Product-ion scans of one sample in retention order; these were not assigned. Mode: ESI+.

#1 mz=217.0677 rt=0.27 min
205.017 Th / 2
204.027 Th / 10
203.024 Th / 100
202.015 Th / 5
152.034 Th / 3
139.060 Th / 4
138.054 Th / 29
136.038 Th / 2
122.060 Th / 12
121.051 Th / 14
120.044 Th / 3
110.061 Th / 4
105.057 Th / 2
93.058 Th / 3
84.045 Th / 3

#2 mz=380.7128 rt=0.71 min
253.074 Th / 4
252.072 Th / 100
234.061 Th / 15
206.068 Th / 14
192.051 Th / 18
188.056 Th / 17
162.077 Th / 24
148.061 Th / 4
145.095 Th / 3
136.061 Th / 16

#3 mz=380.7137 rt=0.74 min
329.150 Th / 4
258.108 Th / 4
253.077 Th / 8
252.071 Th / 100
234.061 Th / 20
214.154 Th / 5
206.066 Th / 9
192.051 Th / 25
188.056 Th / 14
173.092 Th / 3
162.077 Th / 29
148.062 Th / 6
147.116 Th / 7
145.096 Th / 9
136.064 Th / 17
129.103 Th / 6
110.071 Th / 4
101.071 Th / 4

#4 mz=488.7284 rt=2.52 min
458.235 Th / 15
359.119 Th / 5
344.213 Th / 5
343.208 Th / 24
326.182 Th / 6
288.083 Th / 10
276.136 Th / 9
272.171 Th / 12
255.145 Th / 29
244.094 Th / 5
229.154 Th / 5
205.096 Th / 8
177.101 Th / 17
175.119 Th / 13
158.092 Th / 6
129.066 Th / 5
121.083 Th / 8
120.080 Th / 100

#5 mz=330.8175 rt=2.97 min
245.188 Th / 2
225.095 Th / 2
197.103 Th / 2
174.131 Th / 6
173.127 Th / 100
132.100 Th / 3
130.047 Th / 2
129.106 Th / 3
128.106 Th / 15
120.079 Th / 4
110.071 Th / 11
105.067 Th / 3
87.055 Th / 2
86.096 Th / 32
84.046 Th / 3

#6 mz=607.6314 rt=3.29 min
589.334 Th / 8
533.739 Th / 7
470.570 Th / 10
470.239 Th / 8
382.186 Th / 7
344.151 Th / 7
265.118 Th / 21
238.126 Th / 15
237.123 Th / 100
235.117 Th / 29
215.103 Th / 7
207.124 Th / 14
187.107 Th / 14
166.062 Th / 16
147.111 Th / 10
136.075 Th / 26
120.079 Th / 30
110.071 Th / 26

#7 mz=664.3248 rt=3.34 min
619.344 Th / 6
521.280 Th / 15
520.278 Th / 44
423.225 Th / 8
355.196 Th / 14
346.125 Th / 14
328.115 Th / 16
316.150 Th / 12
277.117 Th / 6
265.115 Th / 7
245.078 Th / 15
226.155 Th / 38
217.084 Th / 9
201.123 Th / 18
174.132 Th / 10
173.128 Th / 100
129.101 Th / 23
128.107 Th / 7

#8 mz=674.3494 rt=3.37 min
674.345 Th / 3
623.303 Th / 5
622.297 Th / 8
595.300 Th / 3
594.300 Th / 4
522.310 Th / 3
437.214 Th / 6
385.167 Th / 4
330.201 Th / 6
324.131 Th / 7
308.168 Th / 3
249.159 Th / 4
230.156 Th / 20
229.154 Th / 100
186.087 Th / 20
169.060 Th / 5
120.082 Th / 7
70.067 Th / 6

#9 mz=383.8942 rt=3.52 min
303.170 Th / 6
181.105 Th / 12
180.101 Th / 100
138.091 Th / 4
124.075 Th / 18
120.080 Th / 4

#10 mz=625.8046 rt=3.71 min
624.032 Th / 18
623.029 Th / 100
622.026 Th / 53
559.019 Th / 3
558.014 Th / 4
541.008 Th / 9
540.003 Th / 10
478.990 Th / 3
477.988 Th / 6
476.992 Th / 2
475.991 Th / 3
455.986 Th / 3
413.976 Th / 3
393.969 Th / 4
283.176 Th / 5
274.118 Th / 2
246.122 Th / 6
129.101 Th / 3

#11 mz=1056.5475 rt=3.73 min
1056.550 Th / 100
925.455 Th / 8
845.443 Th / 11
844.443 Th / 43
843.441 Th / 99
838.423 Th / 14
710.388 Th / 9
709.385 Th / 22
625.315 Th / 19
611.316 Th / 7
610.313 Th / 22
497.276 Th / 10
497.231 Th / 10
496.273 Th / 26
398.212 Th / 9
397.205 Th / 43
369.212 Th / 13
284.122 Th / 34

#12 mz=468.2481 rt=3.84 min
468.247 Th / 10
346.184 Th / 7
345.177 Th / 21
344.174 Th / 100
343.163 Th / 19
286.165 Th / 6
285.160 Th / 17
283.244 Th / 7
271.144 Th / 6
180.098 Th / 10
173.129 Th / 5
166.086 Th / 5
135.115 Th / 5
126.018 Th / 5
120.082 Th / 7

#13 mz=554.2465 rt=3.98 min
554.246 Th / 100
551.298 Th / 2
538.237 Th / 4
537.239 Th / 10
536.236 Th / 29
519.227 Th / 2
518.227 Th / 11
500.217 Th / 3
263.141 Th / 2
229.151 Th / 3
215.141 Th / 2
211.143 Th / 1
183.151 Th / 2
180.104 Th / 2
173.128 Th / 3
133.082 Th / 2
120.081 Th / 4
86.098 Th / 2

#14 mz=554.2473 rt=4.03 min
554.246 Th / 100
552.231 Th / 2
551.297 Th / 3
538.245 Th / 4
537.240 Th / 11
536.238 Th / 29
520.222 Th / 1
518.227 Th / 8
500.216 Th / 2
326.246 Th / 2
229.156 Th / 4
227.178 Th / 3
213.159 Th / 2
185.162 Th / 2
173.129 Th / 3
136.074 Th / 3
120.082 Th / 1
86.098 Th / 2

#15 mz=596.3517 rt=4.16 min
596.352 Th / 26
594.336 Th / 8
593.332 Th / 17
472.270 Th / 5
471.268 Th / 28
470.265 Th / 100
469.255 Th / 10
468.249 Th / 10
347.185 Th / 2
346.183 Th / 14
345.179 Th / 73
344.172 Th / 63
343.164 Th / 30
166.084 Th / 3
126.091 Th / 2

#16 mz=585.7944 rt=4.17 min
558.014 Th / 5
466.235 Th / 6
402.174 Th / 6
343.165 Th / 100
300.118 Th / 18
286.173 Th / 7
263.139 Th / 5
230.156 Th / 5
229.154 Th / 23
216.098 Th / 8
201.126 Th / 7
187.072 Th / 11
185.093 Th / 13
159.093 Th / 10
155.082 Th / 9
127.087 Th / 5
114.056 Th / 6
86.097 Th / 5

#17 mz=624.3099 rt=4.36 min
622.029 Th / 100
558.017 Th / 4
540.006 Th / 10
477.989 Th / 4
475.993 Th / 2
393.970 Th / 2

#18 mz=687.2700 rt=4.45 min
591.315 Th / 2
590.305 Th / 2
589.301 Th / 5
562.187 Th / 3
465.216 Th / 5
464.219 Th / 19
398.108 Th / 5
397.105 Th / 28
379.096 Th / 5
305.183 Th / 3
304.173 Th / 7
303.170 Th / 37
300.143 Th / 17
299.139 Th / 100
273.121 Th / 3
181.105 Th / 5
180.101 Th / 42
166.086 Th / 3

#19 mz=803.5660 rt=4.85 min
377.269 Th / 3
374.276 Th / 3
373.273 Th / 9
360.261 Th / 11
359.258 Th / 44
356.266 Th / 3
355.263 Th / 11
343.254 Th / 3
342.251 Th / 25
341.247 Th / 100
323.237 Th / 6

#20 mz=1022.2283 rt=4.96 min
817.582 Th / 4
393.290 Th / 3
392.288 Th / 15
391.285 Th / 67
375.282 Th / 5
374.278 Th / 24
373.274 Th / 100
357.269 Th / 2
356.267 Th / 18
355.263 Th / 70
337.251 Th / 6
159.116 Th / 2

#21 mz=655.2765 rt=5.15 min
655.279 Th / 100
652.375 Th / 8
587.255 Th / 5
585.240 Th / 6
570.269 Th / 5
567.233 Th / 10
549.216 Th / 7
505.281 Th / 5
488.272 Th / 6
487.276 Th / 8
470.272 Th / 6
469.264 Th / 13
452.248 Th / 6
451.252 Th / 11
395.292 Th / 8
129.101 Th / 5

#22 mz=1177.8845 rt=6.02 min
786.596 Th / 4
785.593 Th / 8
376.293 Th / 4
375.289 Th / 15
359.286 Th / 3
358.283 Th / 26
357.279 Th / 100
339.268 Th / 5

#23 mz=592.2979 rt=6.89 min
592.298 Th / 38
467.237 Th / 3
466.233 Th / 8
462.256 Th / 2
461.246 Th / 10
460.241 Th / 28
444.233 Th / 7
443.234 Th / 21
442.230 Th / 100
304.175 Th / 3
303.170 Th / 15
302.158 Th / 10
301.154 Th / 67
299.138 Th / 4
180.101 Th / 24

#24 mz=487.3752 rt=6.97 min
487.375 Th / 100
485.358 Th / 6
485.320 Th / 7
477.222 Th / 13
431.251 Th / 4
429.304 Th / 8
371.295 Th / 6
336.323 Th / 4
228.980 Th / 4
191.048 Th / 9
172.950 Th / 4
161.133 Th / 5
159.115 Th / 4
121.101 Th / 5

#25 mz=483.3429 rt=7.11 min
483.344 Th / 100
481.362 Th / 16
481.330 Th / 11
481.298 Th / 8
341.307 Th / 20
307.161 Th / 9
289.145 Th / 7
149.095 Th / 14

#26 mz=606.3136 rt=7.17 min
606.314 Th / 46
603.428 Th / 2
462.241 Th / 3
461.247 Th / 6
460.239 Th / 31
444.234 Th / 8
443.233 Th / 21
442.230 Th / 100
375.246 Th / 2
307.075 Th / 3

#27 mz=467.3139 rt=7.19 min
467.313 Th / 24
465.298 Th / 4
464.304 Th / 5
294.312 Th / 4
189.126 Th / 3
166.067 Th / 3
151.074 Th / 3
150.099 Th / 22
149.095 Th / 100

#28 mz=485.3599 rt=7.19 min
485.361 Th / 100
483.348 Th / 2
467.350 Th / 2
341.306 Th / 2
155.010 Th / 2

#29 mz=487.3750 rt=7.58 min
487.376 Th / 100
485.360 Th / 20
479.261 Th / 4
461.257 Th / 8
449.270 Th / 5
443.248 Th / 8
331.212 Th / 3
330.205 Th / 7
329.200 Th / 13
321.271 Th / 4
311.180 Th / 4
187.037 Th / 5
165.087 Th / 4
105.068 Th / 3

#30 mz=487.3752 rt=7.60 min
487.378 Th / 100
485.357 Th / 13
461.257 Th / 4
449.261 Th / 6
443.250 Th / 3
329.199 Th / 9
322.278 Th / 6
321.276 Th / 10
311.186 Th / 5
239.048 Th / 3
187.035 Th / 8

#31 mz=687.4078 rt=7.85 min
687.409 Th / 23
471.370 Th / 6
470.368 Th / 50
469.367 Th / 100
455.351 Th / 5
241.032 Th / 32

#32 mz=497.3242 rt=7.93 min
497.325 Th / 100
331.217 Th / 5
208.039 Th / 3

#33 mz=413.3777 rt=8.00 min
203.145 Th / 6
190.131 Th / 4
189.129 Th / 32
175.110 Th / 12
150.101 Th / 6
149.095 Th / 100

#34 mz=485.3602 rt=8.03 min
485.360 Th / 100
483.345 Th / 2
323.286 Th / 1
322.281 Th / 4
321.276 Th / 25
187.072 Th / 1
186.068 Th / 1

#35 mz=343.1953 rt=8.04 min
343.195 Th / 100
241.072 Th / 4
223.068 Th / 7
211.060 Th / 5
189.043 Th / 5
107.086 Th / 5

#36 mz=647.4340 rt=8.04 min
362.208 Th / 13
361.205 Th / 48
345.200 Th / 3
344.198 Th / 25
343.194 Th / 100

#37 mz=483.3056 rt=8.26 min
481.362 Th / 38
187.036 Th / 100

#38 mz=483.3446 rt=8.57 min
483.344 Th / 100
481.371 Th / 3

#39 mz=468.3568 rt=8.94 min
468.358 Th / 100
306.283 Th / 3
305.283 Th / 10
204.076 Th / 3
187.065 Th / 2
186.065 Th / 13
165.089 Th / 1

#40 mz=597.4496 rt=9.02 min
597.448 Th / 100
595.433 Th / 46
594.417 Th / 1
581.453 Th / 2
320.231 Th / 1
319.221 Th / 3
318.216 Th / 6
317.210 Th / 4
316.196 Th / 1
275.164 Th / 1
261.145 Th / 1
259.203 Th / 1
247.129 Th / 2
219.137 Th / 1
197.080 Th / 1
189.124 Th / 1
166.098 Th / 1
151.077 Th / 1

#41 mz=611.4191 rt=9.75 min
611.423 Th / 100

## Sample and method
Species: Mus musculus
MS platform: impact
Preparation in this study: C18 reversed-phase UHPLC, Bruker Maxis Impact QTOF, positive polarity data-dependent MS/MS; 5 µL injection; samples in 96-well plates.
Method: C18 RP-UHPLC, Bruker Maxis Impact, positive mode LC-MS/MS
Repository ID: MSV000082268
